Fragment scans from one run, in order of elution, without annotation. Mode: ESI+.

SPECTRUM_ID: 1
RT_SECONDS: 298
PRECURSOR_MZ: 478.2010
mz           Abundance
-------------------------
193.124      10.3
242.087      8.8
273.086      8.2
297.093      10.0
297.121      25.9
298.130      10.9
300.264      8.5
324.076      9.1
325.115      13.2
341.245      10.6
350.229      8.5
365.044      11.5
370.072      9.7
371.141      8.8
390.173      10.0
411.297      10.9
412.127      9.7
417.861      11.5
419.264      8.8
432.166      10.0
432.716      9.7
433.129      9.4
450.209      25.6
451.738      10.0
453.109      14.4
460.166      8.5
461.192      12.6
478.199      100.0
$$$$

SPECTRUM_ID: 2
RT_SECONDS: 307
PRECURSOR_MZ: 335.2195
mz           Abundance
-------------------------
120.084      1.8
122.060      1.9
135.083      3.2
137.060      1.4
143.088      1.4
158.111      2.2
161.133      3.3
165.073      1.4
168.998      1.7
171.097      1.6
173.128      2.4
185.982      2.0
186.141      2.0
199.149      2.0
213.166      1.4
221.038      1.9
223.151      1.9
227.203      1.6
230.283      2.7
232.119      1.6
237.172      2.0
242.252      1.7
279.231      2.0
301.213      2.3
311.208      1.4
319.232      3.6
333.204      9.9
335.222      100.0
$$$$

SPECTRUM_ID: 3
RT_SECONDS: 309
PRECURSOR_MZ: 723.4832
mz           Abundance
-------------------------
145.105      8.1
159.113      8.1
166.074      6.7
177.086      8.3
189.042      7.0
278.221      9.9
285.120      7.0
310.244      7.3
333.202      100.0
334.206      28.0
335.229      25.0
363.197      7.0
373.284      9.4
391.283      7.8
392.678      7.3
410.310      12.1
411.228      8.6
413.266      18.5
429.198      8.3
430.218      7.3
494.271      7.5
584.014      6.7
586.384      9.9
668.320      7.5
676.995      8.1
695.077      9.7
697.308      8.1
721.378      7.0
$$$$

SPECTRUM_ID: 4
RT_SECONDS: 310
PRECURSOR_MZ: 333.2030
mz           Abundance
-------------------------
85.030       7.5
108.091      12.7
133.059      6.2
149.964      7.5
169.929      11.4
174.062      8.4
184.059      6.5
189.050      6.2
195.139      8.4
201.009      8.8
203.095      5.2
203.143      7.5
219.219      8.8
241.025      9.1
273.147      6.5
288.145      14.9
295.174      5.5
301.168      7.8
313.255      7.8
315.914      13.0
331.129      7.1
331.214      7.5
331.241      8.4
333.204      100.0
$$$$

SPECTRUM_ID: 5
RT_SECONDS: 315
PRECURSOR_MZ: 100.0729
mz           Abundance
-------------------------
82.063       3.3
98.008       4.6
100.074      100.0
$$$$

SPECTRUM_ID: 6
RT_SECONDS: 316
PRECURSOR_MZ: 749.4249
mz           Abundance
-------------------------
163.113      3.1
214.104      2.9
229.152      2.9
257.124      3.7
289.177      3.8
309.256      3.2
329.211      3.2
335.220      4.6
345.321      3.5
362.199      2.7
371.198      2.7
392.143      3.1
413.267      2.9
415.204      3.7
433.341      3.9
437.197      100.0
438.199      34.4
439.209      6.2
447.258      6.1
565.184      4.1
565.367      3.0
649.328      3.1
656.344      3.1
719.309      2.9
721.311      3.3
746.803      3.9
747.308      3.3
747.792      2.9
$$$$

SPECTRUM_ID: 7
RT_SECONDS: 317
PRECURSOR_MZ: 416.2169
mz           Abundance
-------------------------
85.028       2.9
87.043       2.9
91.054       2.1
99.049       2.8
100.048      3.7
107.084      2.3
119.086      100.0
120.090      7.2
127.113      3.4
135.082      12.1
147.065      5.1
151.078      2.2
165.094      2.3
208.001      2.4
238.097      2.5
240.987      2.8
252.178      2.3
277.010      2.2
280.098      2.9
281.132      4.6
281.217      2.2
327.265      2.2
346.101      2.4
355.134      4.1
389.187      2.4
391.148      7.3
392.141      2.3
414.162      3.2
$$$$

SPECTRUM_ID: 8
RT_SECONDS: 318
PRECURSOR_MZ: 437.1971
mz           Abundance
-------------------------
120.969      9.2
156.175      7.4
161.017      8.3
165.002      10.1
219.016      7.7
241.082      9.5
280.236      7.4
348.131      8.0
353.115      8.3
357.148      7.4
365.143      11.2
371.103      7.1
373.138      17.5
375.008      7.4
389.132      8.3
391.152      14.2
394.098      9.2
396.116      7.1
405.162      27.8
408.185      8.3
412.120      13.3
424.432      10.4
426.796      7.1
428.172      7.4
430.136      8.3
432.145      7.7
435.279      7.1
437.192      100.0
$$$$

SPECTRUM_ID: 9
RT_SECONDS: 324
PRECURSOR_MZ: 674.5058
mz           Abundance
-------------------------
132.073      9.8
145.099      10.1
166.092      12.4
168.109      17.3
175.136      20.3
225.091      10.1
233.162      12.7
243.153      11.8
329.155      10.1
336.219      13.1
343.131      10.8
357.154      11.8
357.263      10.5
358.301      9.8
359.217      15.4
360.251      14.1
388.169      10.5
407.305      11.4
461.256      11.8
499.345      21.2
557.237      9.8
563.295      10.1
573.844      10.8
656.991      9.8
657.468      11.8
658.473      13.4
672.349      10.5
674.509      100.0
$$$$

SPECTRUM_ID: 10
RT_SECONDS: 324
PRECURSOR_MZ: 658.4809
mz           Abundance
-------------------------
81.068       9.6
117.092      100.0
137.131      9.3
175.130      21.3
175.149      10.7
191.137      9.3
218.019      10.3
219.129      11.3
233.175      18.2
265.159      10.3
273.111      15.5
291.221      37.1
300.158      9.3
309.184      12.0
339.275      9.3
357.145      13.4
367.272      9.6
397.389      10.3
417.289      12.0
497.143      11.0
499.475      14.1
575.245      15.8
590.312      10.0
590.911      9.6
595.277      10.0
616.184      22.7
637.391      11.3
655.306      17.2
$$$$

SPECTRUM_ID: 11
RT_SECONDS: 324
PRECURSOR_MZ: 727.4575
mz           Abundance
-------------------------
102.067      6.9
127.149      6.5
199.141      8.0
214.153      6.9
257.270      12.1
293.118      6.9
331.186      6.2
335.171      7.8
335.218      70.5
336.214      9.5
337.223      5.8
357.162      6.5
357.285      16.4
358.273      8.8
371.169      8.4
397.270      11.0
407.162      11.0
409.093      6.0
415.246      20.0
415.286      100.0
416.278      28.9
431.921      5.8
433.295      26.9
456.325      6.7
629.215      5.8
665.319      12.1
713.150      6.2
725.328      21.8
$$$$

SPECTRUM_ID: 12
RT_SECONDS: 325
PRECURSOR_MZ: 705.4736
mz           Abundance
-------------------------
81.073       4.2
89.062       8.1
114.854      5.3
124.080      5.6
139.120      7.2
147.118      5.3
149.091      4.5
149.131      4.5
168.106      4.4
181.123      7.6
191.083      4.5
196.141      8.5
199.064      7.3
215.181      13.3
222.159      5.0
247.172      5.7
293.194      5.6
330.240      5.3
339.271      11.1
340.137      4.4
357.207      4.2
357.277      100.0
358.282      37.5
359.282      9.1
375.287      8.6
390.221      5.0
663.835      4.7
681.380      4.7
$$$$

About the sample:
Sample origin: Homo sapiens
Mass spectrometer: maXis
Study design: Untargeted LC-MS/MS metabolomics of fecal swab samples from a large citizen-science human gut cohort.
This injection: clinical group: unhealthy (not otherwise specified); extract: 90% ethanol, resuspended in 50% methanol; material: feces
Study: AmericanGut3K dataset
Keywords: Fecal
MassIVE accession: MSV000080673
